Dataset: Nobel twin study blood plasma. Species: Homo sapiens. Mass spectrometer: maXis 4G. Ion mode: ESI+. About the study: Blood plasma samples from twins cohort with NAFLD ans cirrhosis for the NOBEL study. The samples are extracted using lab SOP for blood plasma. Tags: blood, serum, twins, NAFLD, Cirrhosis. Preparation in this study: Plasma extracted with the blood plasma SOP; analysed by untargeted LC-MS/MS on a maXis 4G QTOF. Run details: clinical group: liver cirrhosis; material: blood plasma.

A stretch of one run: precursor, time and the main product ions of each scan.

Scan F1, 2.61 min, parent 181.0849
STRONG (15-100%): [139.079,143.019,157.032,159.968,166.038,181.087]
WEAK (0-15%): [105.027,135.046,135.079,140.042,144.046,144.123,148.034,153.088,153.953,159.077,160.966,163.132]

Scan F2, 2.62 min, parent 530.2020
STRONG (15-100%): [172.050,187.075,363.106,364.112]
WEAK (0-15%): [89.058,129.107,188.080,245.136,250.896,321.103,341.164,364.069,365.113,435.030,498.487,507.504,519.921,530.201]

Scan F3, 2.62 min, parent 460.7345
STRONG (15-100%): [110.071,120.083,151.076,263.138,353.987,377.192,378.172,396.228,415.792,424.250,429.203,443.192,458.195,460.736]
WEAK (0-15%): [165.052,166.083,226.169,307.054]

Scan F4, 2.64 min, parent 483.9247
STRONG (15-100%): [86.096,112.921,114.105,132.078,132.102,159.090,176.077,182.080,185.074,212.949,229.075,234.037,239.115,245.184,273.066,302.914,350.963,378.187]

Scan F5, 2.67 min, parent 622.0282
STRONG (15-100%): [622.029]
WEAK (0-15%): [123.996,206.966,212.914,227.925,247.928,248.914,269.935,274.146,289.941,329.959,331.953,385.041,393.964,476.000,540.013,558.018,595.440]

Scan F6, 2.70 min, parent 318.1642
STRONG (15-100%): [241.095,318.161]
WEAK (0-15%): [102.944,157.063,158.950,162.057,164.074,169.078,199.019,211.091,215.087,225.124,238.078,240.103,258.249,293.983,308.959,316.132]

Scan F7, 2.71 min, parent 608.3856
STRONG (15-100%): [131.069,133.086,177.106,187.048,254.871,339.055,359.119,434.041,441.239,449.544,455.756,516.852,538.035,545.233,588.105,591.303,591.359,608.388]

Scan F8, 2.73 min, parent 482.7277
STRONG (15-100%): [86.096,110.071,482.728]
WEAK (0-15%): [111.074,169.079,199.964,296.149,297.156,304.159,320.112,324.144,327.812,328.145,399.183,406.187,415.142,434.158,450.481]

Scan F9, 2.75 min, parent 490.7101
STRONG (15-100%): [490.712]
WEAK (0-15%): [83.087,102.057,110.071,130.062,159.091,169.077,171.063,190.083,281.100,295.072,340.801,367.104,369.127,378.985,419.159,419.651,420.161]

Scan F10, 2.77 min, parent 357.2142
STRONG (15-100%): [123.115,143.094,202.106,216.122,250.157,357.212]
WEAK (0-15%): [115.038,131.067,159.064,176.082,185.135,203.113,217.122,228.123,275.023,277.015,291.190,320.094]

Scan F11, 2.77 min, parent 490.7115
STRONG (15-100%): [110.069,490.712]
WEAK (0-15%): [95.049,195.982,240.083,250.043,267.160,296.153,309.086,328.807,342.984,391.283,411.184,428.145,434.157,453.188,474.216,482.193]

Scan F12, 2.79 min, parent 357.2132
STRONG (15-100%): [130.064,189.004,192.085,223.043,223.072,250.155,263.166,266.959,272.933,283.026,300.180,319.085,319.883,355.236]
WEAK (0-15%): [140.061,215.128,255.083,265.962]

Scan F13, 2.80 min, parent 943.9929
STRONG (15-100%): [171.118,257.071,315.974,667.973,942.417,942.474,943.992]
WEAK (0-15%): [104.109,236.160,296.147,313.189,331.023,338.126,689.860,737.047,789.984,821.153,829.398]

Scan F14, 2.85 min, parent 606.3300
STRONG (15-100%): [159.092,361.693,475.236,494.181,606.331]
WEAK (0-15%): [183.062,233.141,338.258,347.210,396.697,405.211,407.244,473.101,475.729,531.765,544.911,565.995,585.382]

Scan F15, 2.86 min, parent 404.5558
STRONG (15-100%): [86.095,132.100,159.093,361.699]
WEAK (0-15%): [112.085,145.063,160.097,164.077,169.076,221.062,227.099,245.189,305.232,322.829,379.251,386.141,389.239,390.201]

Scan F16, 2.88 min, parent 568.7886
STRONG (15-100%): [86.097,110.070,127.089,185.092,253.096,306.111,488.226,488.896,489.232,539.589,539.922,540.255,540.592,540.918,542.304]
WEAK (0-15%): [136.074,263.133,297.171]

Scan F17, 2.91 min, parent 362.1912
STRONG (15-100%): [362.192]
WEAK (0-15%): [89.058,98.990,101.057,139.107,168.014,169.090,180.062,199.097,204.074,241.115,250.952,283.110,285.140,300.303,336.975,343.127,360.190]

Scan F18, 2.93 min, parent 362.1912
STRONG (15-100%): [230.093,362.190]
WEAK (0-15%): [89.062,110.098,121.101,123.054,127.036,166.090,201.101,202.052,226.883,229.992,257.007,257.065,283.105,291.003,299.135,310.063]

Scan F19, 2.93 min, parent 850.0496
STRONG (15-100%): [807.993,808.991,850.049]
WEAK (0-15%): [108.997,129.100,158.931,175.991,245.939,455.219,510.206,563.971,655.959,678.908,696.290,700.691,702.727,801.732,848.409]

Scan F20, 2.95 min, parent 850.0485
STRONG (15-100%): [675.990,808.001,809.006]
WEAK (0-15%): [236.016,242.981,251.116,257.120,323.928,344.838,348.054,377.359,440.856,482.998,563.980,565.989,588.959,653.078,741.220]

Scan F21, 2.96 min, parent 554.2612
STRONG (15-100%): [104.111,120.082,199.155,224.933,263.139,264.146,303.875,331.016,350.126,350.169,351.166,374.055,520.023,526.999,535.991,536.250,551.491,554.264]

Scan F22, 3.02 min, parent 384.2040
STRONG (15-100%): [384.204]
WEAK (0-15%): [89.058,90.063,115.077,132.102,144.076,166.013,166.090,177.926,194.113,232.127,254.139,338.067,361.236,381.706,381.862,382.201,382.228]

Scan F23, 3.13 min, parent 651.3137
STRONG (15-100%): [141.066,155.083,248.217,263.139,264.146,332.153,389.181,443.012,538.677,591.182,632.977,651.318]
WEAK (0-15%): [144.057,242.100,391.202,435.998,465.234,648.715]

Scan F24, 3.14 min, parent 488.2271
STRONG (15-100%): [93.069,157.066,312.197,313.200,488.229]
WEAK (0-15%): [79.055,91.054,103.052,105.067,121.101,130.066,144.079,172.076,174.089,295.194,313.172,314.198,481.311]

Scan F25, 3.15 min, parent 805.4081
STRONG (15-100%): [159.093,183.091,216.102,288.131,299.104,805.409]
WEAK (0-15%): [130.066,132.082,170.063,173.127,245.186,246.103,252.103,315.044,316.133,802.795,802.979,803.392]

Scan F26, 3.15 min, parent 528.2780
STRONG (15-100%): [86.095,132.102,166.061,251.148,397.186,437.226,453.730,462.734]
WEAK (0-15%): [87.098,159.091,173.124,178.134,223.156,234.122,245.185,296.149,454.234,463.234]

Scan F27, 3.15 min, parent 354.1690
STRONG (15-100%): [172.052,187.076,188.078]
WEAK (0-15%): [86.091,116.071,129.067,137.989,157.060,159.093,173.094,179.054,179.115,217.039,223.064,233.116,246.998,285.173,301.164]

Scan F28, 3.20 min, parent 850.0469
STRONG (15-100%): [808.002,808.997,850.059]
WEAK (0-15%): [191.077,206.939,235.119,309.967,335.948,385.391,422.153,457.784,523.944,583.969,605.146,614.848,675.980,710.733,828.544]

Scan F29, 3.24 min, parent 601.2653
STRONG (15-100%): [224.106,225.100,255.112,285.123,299.138,300.144,301.118,301.154,601.268]
WEAK (0-15%): [227.115,239.118,240.087,256.113,257.124,283.104,284.125,302.120,302.156]

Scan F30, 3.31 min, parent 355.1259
STRONG (15-100%): [323.100,355.128]
WEAK (0-15%): [153.053,173.134,216.919,229.089,261.013,263.044,279.117,293.124,294.057,297.111,322.786,323.155,324.106,324.148,336.103,353.173]
